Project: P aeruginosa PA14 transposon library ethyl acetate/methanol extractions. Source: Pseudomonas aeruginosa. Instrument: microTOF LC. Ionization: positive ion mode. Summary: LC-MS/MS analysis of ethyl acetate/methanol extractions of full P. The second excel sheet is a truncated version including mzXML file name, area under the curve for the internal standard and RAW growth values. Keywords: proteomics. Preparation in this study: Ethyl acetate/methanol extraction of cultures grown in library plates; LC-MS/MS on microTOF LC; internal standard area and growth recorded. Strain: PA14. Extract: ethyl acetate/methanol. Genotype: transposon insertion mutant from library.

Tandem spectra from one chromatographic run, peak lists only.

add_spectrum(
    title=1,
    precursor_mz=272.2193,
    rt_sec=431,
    moz=np.array([270.191, 256.176, 253.124, 212.108, 186.078, 185.089, 184.079, 175.065, 173.085, 172.080, 168.070, 160.072, 159.154, 159.077, 145.062]),
    I=np.array([100, 12, 9, 33, 19, 53, 68, 13, 19, 95, 12, 43, 19, 38, 14])
)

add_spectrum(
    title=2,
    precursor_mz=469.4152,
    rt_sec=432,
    moz=np.array([466.472, 448.386, 368.366, 329.336, 286.038, 285.023, 278.092, 268.065, 266.022, 260.170, 226.243, 172.117, 116.052, 90.097]),
    I=np.array([12, 16, 9, 15, 17, 12, 13, 10, 12, 17, 17, 100, 21, 14])
)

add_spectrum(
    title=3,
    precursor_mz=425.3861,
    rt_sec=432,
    moz=np.array([423.326, 423.199, 274.151, 215.164, 130.048]),
    I=np.array([100, 24, 22, 20, 38])
)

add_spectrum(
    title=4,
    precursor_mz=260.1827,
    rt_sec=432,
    moz=np.array([244.119, 230.152, 190.087, 189.069, 188.075, 186.063, 176.082, 175.067, 172.077, 171.061, 170.062, 162.056, 160.072, 159.065, 158.070, 148.071, 147.075, 146.064]),
    I=np.array([9, 5, 7, 8, 13, 13, 7, 100, 7, 6, 7, 11, 6, 18, 6, 12, 19, 10])
)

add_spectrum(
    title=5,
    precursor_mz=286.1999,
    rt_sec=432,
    moz=np.array([284.322, 228.097, 201.078, 189.083, 188.070, 186.058, 183.070, 176.076, 175.068, 174.061, 172.080, 161.057, 160.076, 159.072, 148.073, 147.073, 146.062, 133.060]),
    I=np.array([15, 8, 9, 10, 45, 100, 12, 19, 96, 17, 14, 10, 10, 21, 9, 23, 28, 8])
)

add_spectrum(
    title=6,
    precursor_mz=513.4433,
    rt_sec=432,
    moz=np.array([511.486, 511.371, 510.346, 498.423, 470.326, 449.291, 260.170, 229.109, 189.069, 172.121, 158.969, 116.058]),
    I=np.array([49, 51, 51, 54, 47, 44, 56, 51, 100, 51, 51, 77])
)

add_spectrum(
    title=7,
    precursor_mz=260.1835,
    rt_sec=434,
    moz=np.array([258.283, 258.155, 216.110, 200.092, 198.098, 189.079, 188.078, 186.060, 176.071, 175.065, 172.080, 160.081, 159.074, 158.071, 147.072, 146.062, 130.071]),
    I=np.array([6, 9, 11, 11, 11, 8, 29, 17, 25, 100, 22, 7, 7, 7, 21, 22, 16])
)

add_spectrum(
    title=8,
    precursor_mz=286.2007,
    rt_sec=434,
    moz=np.array([284.319, 223.138, 202.086, 200.070, 188.074, 187.061, 186.060, 184.068, 176.073, 175.065, 174.059, 173.082, 162.055, 159.071, 158.063, 147.073, 146.062, 100.083]),
    I=np.array([11, 8, 25, 8, 40, 15, 98, 7, 13, 100, 25, 12, 8, 21, 11, 18, 12, 9])
)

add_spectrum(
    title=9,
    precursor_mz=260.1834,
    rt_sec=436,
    moz=np.array([258.271, 258.152, 214.097, 200.089, 198.088, 189.098, 188.075, 186.062, 176.062, 175.067, 174.067, 162.062, 161.053, 159.072, 158.070, 147.075, 146.061, 143.080]),
    I=np.array([11, 24, 11, 7, 10, 10, 37, 13, 21, 100, 9, 16, 8, 47, 10, 14, 7, 9])
)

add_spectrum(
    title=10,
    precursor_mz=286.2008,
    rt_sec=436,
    moz=np.array([284.206, 270.186, 268.178, 202.087, 200.069, 188.072, 187.058, 186.059, 184.080, 176.073, 175.066, 174.056, 172.075, 170.069, 159.072, 147.065, 146.068, 93.061]),
    I=np.array([10, 11, 8, 12, 11, 27, 13, 100, 10, 17, 64, 22, 14, 9, 12, 16, 19, 7])
)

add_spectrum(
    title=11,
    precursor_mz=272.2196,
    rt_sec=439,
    moz=np.array([270.188, 214.145, 208.070, 199.102, 186.091, 185.085, 184.082, 175.071, 173.100, 172.146, 172.079, 168.080, 160.068, 159.073, 157.085, 156.989, 130.077, 116.053]),
    I=np.array([53, 16, 11, 10, 9, 44, 19, 11, 13, 16, 36, 11, 19, 100, 13, 11, 10, 8])
)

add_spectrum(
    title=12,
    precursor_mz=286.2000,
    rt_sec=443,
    moz=np.array([284.326, 202.081, 201.080, 200.065, 188.069, 187.058, 186.058, 180.199, 176.065, 175.067, 171.068, 164.971, 159.075, 147.064, 133.052, 80.952]),
    I=np.array([14, 12, 11, 13, 41, 17, 100, 10, 17, 87, 12, 10, 20, 11, 14, 12])
)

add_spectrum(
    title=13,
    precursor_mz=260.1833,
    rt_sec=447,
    moz=np.array([190.087, 189.078, 188.070, 187.059, 186.057, 175.068, 174.084, 173.084, 162.064, 161.049, 159.073, 158.062, 147.070, 146.064]),
    I=np.array([10, 13, 40, 12, 26, 100, 13, 11, 13, 15, 15, 23, 15, 34])
)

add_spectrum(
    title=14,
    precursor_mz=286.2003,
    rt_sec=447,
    moz=np.array([284.209, 270.197, 256.125, 240.142, 214.077, 200.080, 188.077, 187.055, 186.062, 175.066, 173.084, 160.072, 158.062, 146.054, 93.062]),
    I=np.array([28, 14, 16, 19, 15, 16, 29, 13, 100, 58, 24, 24, 19, 19, 14])
)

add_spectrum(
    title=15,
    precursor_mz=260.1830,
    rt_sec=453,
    moz=np.array([258.151, 188.071, 176.071, 175.066, 161.057, 159.068, 147.067, 146.069, 93.055]),
    I=np.array([44, 29, 11, 100, 15, 27, 34, 11, 14])
)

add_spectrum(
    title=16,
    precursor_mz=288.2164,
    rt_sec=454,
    moz=np.array([286.183, 241.130, 240.151, 202.090, 198.097, 189.078, 188.074, 186.058, 184.074, 176.074, 175.065, 173.084, 159.073, 158.062, 146.062, 130.070]),
    I=np.array([100, 11, 11, 9, 22, 10, 40, 87, 18, 10, 50, 12, 13, 9, 12, 15])
)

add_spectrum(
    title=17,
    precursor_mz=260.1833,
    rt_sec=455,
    moz=np.array([258.303, 258.155, 257.321, 188.072, 175.066, 158.064, 154.089, 147.065, 146.062, 130.078, 118.075, 105.059]),
    I=np.array([12, 23, 13, 54, 100, 30, 12, 19, 23, 12, 18, 12])
)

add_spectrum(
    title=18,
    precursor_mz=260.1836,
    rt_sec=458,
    moz=np.array([188.076, 186.055, 184.072, 176.074, 175.066, 172.080, 159.073, 147.073, 146.059]),
    I=np.array([55, 33, 20, 12, 100, 21, 16, 30, 47])
)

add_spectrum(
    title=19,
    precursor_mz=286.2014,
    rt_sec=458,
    moz=np.array([284.312, 232.790, 222.129, 212.113, 202.085, 200.071, 189.073, 188.068, 186.058, 184.080, 183.070, 177.053, 176.066, 175.066, 172.088, 159.068, 147.080, 104.055]),
    I=np.array([9, 12, 11, 9, 7, 11, 14, 9, 100, 9, 9, 13, 8, 55, 11, 15, 8, 10])
)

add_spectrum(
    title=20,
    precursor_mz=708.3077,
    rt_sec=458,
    moz=np.array([671.207, 670.235, 669.233, 668.235, 667.739, 667.240, 653.218, 652.213, 651.214, 445.045, 433.119, 417.125, 416.108, 383.086, 333.046, 317.037, 315.055, 180.971]),
    I=np.array([8, 13, 49, 29, 6, 100, 6, 7, 12, 6, 17, 6, 7, 8, 14, 7, 14, 6])
)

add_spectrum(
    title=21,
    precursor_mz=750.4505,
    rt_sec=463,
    moz=np.array([712.378, 711.372, 710.389, 709.376, 695.345, 694.346, 693.361, 653.325, 616.474, 615.486, 505.176, 437.199, 315.045, 239.243]),
    I=np.array([21, 54, 51, 100, 11, 5, 9, 13, 8, 5, 6, 8, 7, 7])
)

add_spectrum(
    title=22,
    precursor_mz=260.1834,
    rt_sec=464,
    moz=np.array([258.162, 189.079, 186.072, 184.081, 175.064, 162.055, 161.107, 159.074, 147.066, 146.057]),
    I=np.array([12, 12, 11, 17, 100, 19, 20, 31, 16, 18])
)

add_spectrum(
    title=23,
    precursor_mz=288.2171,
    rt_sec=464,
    moz=np.array([286.186, 228.137, 216.101, 202.084, 201.088, 189.071, 188.077, 187.060, 186.061, 175.067, 171.120, 159.071]),
    I=np.array([100, 9, 7, 10, 7, 12, 16, 13, 36, 85, 8, 9])
)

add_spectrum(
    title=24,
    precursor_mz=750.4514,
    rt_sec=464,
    moz=np.array([712.396, 711.380, 710.401, 709.384, 709.161, 695.352, 694.340, 693.367, 667.265, 655.294, 637.302, 631.423, 611.536, 597.260, 521.223, 251.092]),
    I=np.array([21, 35, 44, 100, 6, 8, 13, 22, 4, 7, 6, 3, 7, 4, 5, 6])
)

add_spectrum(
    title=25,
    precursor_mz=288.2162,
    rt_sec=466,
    moz=np.array([286.188, 214.091, 202.092, 190.088, 189.081, 187.051, 186.059, 176.079, 175.067, 174.062, 172.080, 162.054, 160.072, 159.068, 158.062, 147.065, 146.059]),
    I=np.array([77, 18, 22, 29, 22, 24, 55, 59, 100, 45, 85, 29, 29, 56, 22, 33, 25])
)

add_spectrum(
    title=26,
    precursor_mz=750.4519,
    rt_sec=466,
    moz=np.array([713.375, 712.541, 712.379, 711.385, 710.382, 709.385, 705.599, 694.350, 693.349, 654.395, 505.193, 489.189, 487.161, 471.213, 442.294, 387.212, 302.125, 265.971]),
    I=np.array([11, 8, 18, 46, 46, 100, 6, 8, 7, 6, 10, 9, 7, 9, 7, 7, 7, 9])
)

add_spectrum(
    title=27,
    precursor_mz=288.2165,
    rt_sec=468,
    moz=np.array([286.181, 277.061, 218.119, 212.117, 202.088, 200.068, 198.097, 188.071, 187.088, 186.057, 175.067, 174.041, 172.079, 159.067, 146.058]),
    I=np.array([72, 10, 9, 11, 19, 16, 17, 34, 12, 53, 100, 11, 14, 23, 12])
)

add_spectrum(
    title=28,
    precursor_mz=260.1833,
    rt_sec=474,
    moz=np.array([258.161, 202.084, 190.089, 188.069, 186.059, 177.084, 176.067, 175.064, 159.070, 148.080, 147.074, 146.067]),
    I=np.array([36, 48, 44, 40, 52, 39, 27, 100, 81, 53, 33, 36])
)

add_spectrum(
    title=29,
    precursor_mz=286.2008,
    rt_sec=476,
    moz=np.array([284.338, 284.201, 226.226, 202.097, 200.074, 198.103, 188.073, 187.061, 186.062, 184.082, 183.072, 177.076, 175.070, 172.081, 130.035, 103.057]),
    I=np.array([23, 6, 12, 15, 11, 10, 30, 18, 100, 14, 24, 9, 75, 14, 12, 13])
)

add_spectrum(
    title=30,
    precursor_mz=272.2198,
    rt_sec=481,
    moz=np.array([270.191, 228.185, 214.119, 200.113, 189.842, 188.081, 186.058, 185.091, 184.083, 173.026, 171.095, 159.071, 144.043, 122.098]),
    I=np.array([100, 16, 18, 21, 15, 19, 26, 15, 50, 29, 17, 68, 22, 29])
)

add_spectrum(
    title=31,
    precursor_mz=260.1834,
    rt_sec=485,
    moz=np.array([258.192, 258.110, 188.073, 183.072, 176.071, 175.065, 174.052, 173.069, 172.081, 168.132, 162.055, 159.068, 149.075, 147.072, 146.063]),
    I=np.array([17, 18, 28, 16, 28, 100, 18, 25, 20, 20, 21, 24, 25, 57, 45])
)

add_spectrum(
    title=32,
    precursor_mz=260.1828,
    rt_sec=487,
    moz=np.array([247.126, 192.070, 188.075, 187.059, 186.058, 177.083, 175.067, 172.080, 160.080, 159.069, 158.054, 147.067, 133.053, 132.048]),
    I=np.array([14, 12, 22, 15, 13, 12, 100, 16, 12, 45, 12, 34, 17, 19])
)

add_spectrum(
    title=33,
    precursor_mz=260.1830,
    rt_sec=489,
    moz=np.array([258.145, 216.746, 190.077, 188.075, 184.071, 179.029, 176.073, 175.066, 174.066, 162.061, 160.079, 148.078, 147.072, 146.061]),
    I=np.array([15, 17, 8, 9, 13, 7, 20, 100, 17, 10, 9, 8, 10, 8])
)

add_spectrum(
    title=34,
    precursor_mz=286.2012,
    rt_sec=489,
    moz=np.array([284.317, 284.207, 230.122, 202.090, 200.066, 196.092, 188.070, 187.066, 186.061, 185.086, 176.073, 175.063, 174.066, 172.079, 159.064, 156.040, 147.072, 111.115]),
    I=np.array([25, 24, 22, 29, 15, 20, 38, 34, 100, 22, 19, 44, 24, 24, 24, 24, 41, 19])
)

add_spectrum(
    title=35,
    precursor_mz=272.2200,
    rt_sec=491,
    moz=np.array([270.189, 186.093, 185.082, 184.083, 183.070, 175.064, 174.093, 172.080, 168.081, 160.090, 159.063, 129.062]),
    I=np.array([100, 17, 37, 68, 20, 24, 20, 42, 18, 25, 30, 20])
)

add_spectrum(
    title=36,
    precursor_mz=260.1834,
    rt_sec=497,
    moz=np.array([258.166, 257.301, 200.113, 189.079, 188.082, 187.060, 186.065, 176.066, 175.069, 159.072, 147.058, 146.063, 120.051]),
    I=np.array([43, 39, 51, 53, 49, 55, 100, 61, 96, 45, 61, 82, 39])
)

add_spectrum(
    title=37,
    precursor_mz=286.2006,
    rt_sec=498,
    moz=np.array([284.336, 284.218, 244.181, 229.101, 217.115, 216.102, 212.100, 187.060, 186.058, 183.071, 175.067, 174.060, 162.063, 159.071, 147.074, 146.070, 132.049, 118.096]),
    I=np.array([18, 13, 13, 18, 21, 13, 19, 33, 100, 27, 30, 48, 43, 23, 22, 21, 18, 23])
)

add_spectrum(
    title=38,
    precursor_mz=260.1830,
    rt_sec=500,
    moz=np.array([233.123, 188.075, 176.072, 175.068, 173.086, 160.081, 159.072, 158.088, 133.062, 105.073]),
    I=np.array([21, 88, 70, 100, 25, 32, 29, 20, 23, 29])
)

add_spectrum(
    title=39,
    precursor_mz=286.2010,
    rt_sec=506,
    moz=np.array([284.333, 270.269, 228.144, 202.081, 197.074, 188.076, 187.106, 187.055, 186.056, 184.079, 177.066, 176.073, 175.064, 162.053, 159.068, 147.079, 146.061, 127.955]),
    I=np.array([15, 12, 11, 23, 11, 17, 18, 11, 100, 19, 16, 33, 41, 12, 13, 10, 37, 13])
)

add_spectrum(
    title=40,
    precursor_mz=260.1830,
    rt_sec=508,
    moz=np.array([258.172, 231.110, 198.093, 188.071, 186.057, 177.090, 176.072, 175.065, 174.066, 160.071, 159.069, 133.052]),
    I=np.array([9, 13, 12, 15, 16, 12, 32, 100, 13, 15, 23, 15])
)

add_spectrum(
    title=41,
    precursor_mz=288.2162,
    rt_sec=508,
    moz=np.array([286.276, 286.180, 202.087, 200.074, 188.069, 186.060, 184.102, 176.074, 175.064, 162.056, 160.071, 159.068, 158.069, 156.080, 149.089, 147.066, 146.069, 118.067]),
    I=np.array([23, 100, 32, 21, 34, 26, 25, 21, 91, 26, 36, 53, 25, 20, 21, 41, 21, 24])
)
